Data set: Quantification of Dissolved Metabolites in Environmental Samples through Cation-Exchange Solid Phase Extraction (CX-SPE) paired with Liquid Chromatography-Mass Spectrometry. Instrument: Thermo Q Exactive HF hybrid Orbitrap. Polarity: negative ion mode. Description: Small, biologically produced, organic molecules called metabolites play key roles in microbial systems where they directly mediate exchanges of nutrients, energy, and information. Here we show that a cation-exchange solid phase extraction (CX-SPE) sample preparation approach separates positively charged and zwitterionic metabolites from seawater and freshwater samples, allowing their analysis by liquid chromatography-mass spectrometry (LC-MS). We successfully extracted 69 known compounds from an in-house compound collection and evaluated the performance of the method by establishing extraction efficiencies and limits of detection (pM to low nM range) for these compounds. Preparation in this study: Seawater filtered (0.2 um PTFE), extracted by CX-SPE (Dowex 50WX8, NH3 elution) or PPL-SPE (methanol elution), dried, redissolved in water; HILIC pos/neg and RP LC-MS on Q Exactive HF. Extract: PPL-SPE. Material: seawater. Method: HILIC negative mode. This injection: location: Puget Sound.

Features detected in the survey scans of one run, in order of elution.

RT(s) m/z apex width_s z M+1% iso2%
1284 226.073 9.9e4 15 - - -
1284 190.062 9.8e4 17 - - -
1284 255.100 9.3e4 68 - - -
1284 115.014 8.5e4 19 - - -
1284 242.105 8.1e4 16 - - -
1284 165.041 7.9e4 59 - - -
1284 153.030 7.9e4 66 - - -
1284 230.068 7.8e4 61 - - -
1284 126.019 7.2e4 26 - - -
1284 215.094 7.1e4 29 - - -
1284 154.959 7.0e4 12 - - -
1284 93.019 6.9e4 8 - - -
1284 221.068 6.3e4 14 - - -
1284 267.100 6.1e4 15 - - -
1284 176.065 6.0e4 19 - - -
1284 71.013 6.0e4 64 - - -
1284 218.105 5.9e4 19 - - -
1284 154.025 4.2e4 75 - - -
1284 312.012 3.7e4 16 - - -
1284 226.110 3.6e4 9 - - -
1285 216.089 2.4e5 100 - - -
1285 120.019 2.2e5 73 - - -
1285 123.019 2.1e5 72 - - -
1285 137.046 1.9e5 9 - - -
1285 184.062 1.9e5 86 - - -
1285 174.067 1.8e5 87 - - -
1285 191.094 1.7e5 86 - - -
1285 133.059 1.7e5 87 - - -
1285 147.030 1.6e5 17 - - -
1285 161.083 1.6e5 100 - - -
1285 117.020 1.5e5 6 - - -
1285 164.082 1.4e5 71 - - -
1285 158.035 1.4e5 20 - - -
1285 203.093 1.4e5 18 - - -
1285 112.039 1.4e5 71 - - -
1285 176.046 1.3e5 18 - - -
1285 199.062 1.3e5 16 - - -
1285 200.057 1.3e5 71 - - -
1285 159.031 1.2e5 93 - - -
1285 196.062 1.1e5 11 - - -
1285 177.041 1.1e5 80 - - -
1285 162.030 1.1e5 32 - - -
1285 158.072 1.0e5 16 - - -
1285 176.082 9.6e4 86 - - -
1285 182.057 8.8e4 16 - - -
1285 199.074 8.4e4 20 - - -
1285 168.077 8.2e4 20 - - -
1285 155.036 8.1e4 7 - - -
1285 112.003 7.8e4 14 - - -
1285 112.051 7.7e4 19 - - -
1285 194.057 7.4e4 11 - - -
1285 206.068 6.7e4 63 - - -
1285 178.073 6.7e4 16 - - -
1285 96.044 6.6e4 98 - - -
1285 119.043 6.6e4 18 - - -
1285 146.046 6.3e4 25 - - -
1285 174.042 6.0e4 16 - - -
1285 152.082 5.9e4 9 - - -
1285 259.095 5.2e4 62 - - -
1285 195.052 5.0e4 59 - - -
1285 258.100 5.0e4 69 - - -
1285 134.864 4.8e4 16 - - -
1285 271.095 4.4e4 16 - - -
1285 273.111 4.3e4 5 - - -
1285 170.056 4.3e4 4 - - -
1285 195.088 4.3e4 9 - - -
1285 78.958 3.9e4 23 - - -
1285 140.034 3.9e4 24 - - -
1285 235.084 3.8e4 29 - - -
1285 126.066 3.7e4 23 - - -
1286 150.030 2.5e5 73 - - -
1286 96.008 2.4e5 103 - - -
1286 100.039 2.2e5 156 - - -
1286 191.057 1.8e5 59 - - -
1286 156.056 1.4e5 75 - - -
1286 132.019 1.2e5 56 - - -
1286 101.035 1.1e5 73 - - -
1286 141.030 1.0e5 62 - - -
1286 219.089 1.0e5 58 - - -
1286 115.039 1.0e5 211 - - -
1286 229.084 9.1e4 52 - - -
1286 192.077 8.0e4 58 - - -
1286 61.027 7.3e4 12 - - -
1286 93.045 7.0e4 16 - - -
1286 181.073 6.9e4 59 - - -
1286 153.066 6.8e4 53 - - -
1286 180.041 6.7e4 18 - - -
1286 137.071 5.6e4 60 - - -
1286 227.105 4.6e4 11 - - -
1286 269.116 4.3e4 15 - - -
1286 192.041 3.7e4 9 - - -
1287 129.030 1.5e5 160 - - -
1287 169.051 1.3e5 9 - - -
1287 149.035 1.2e5 28 - - -
1287 176.057 1.0e5 57 - - -
1287 147.056 8.3e4 11 - - -
1287 155.045 8.2e4 22 - - -
1287 170.047 7.8e4 16 - - -
1287 145.040 6.6e4 7 - - -
1287 108.032 6.5e4 11 - - -
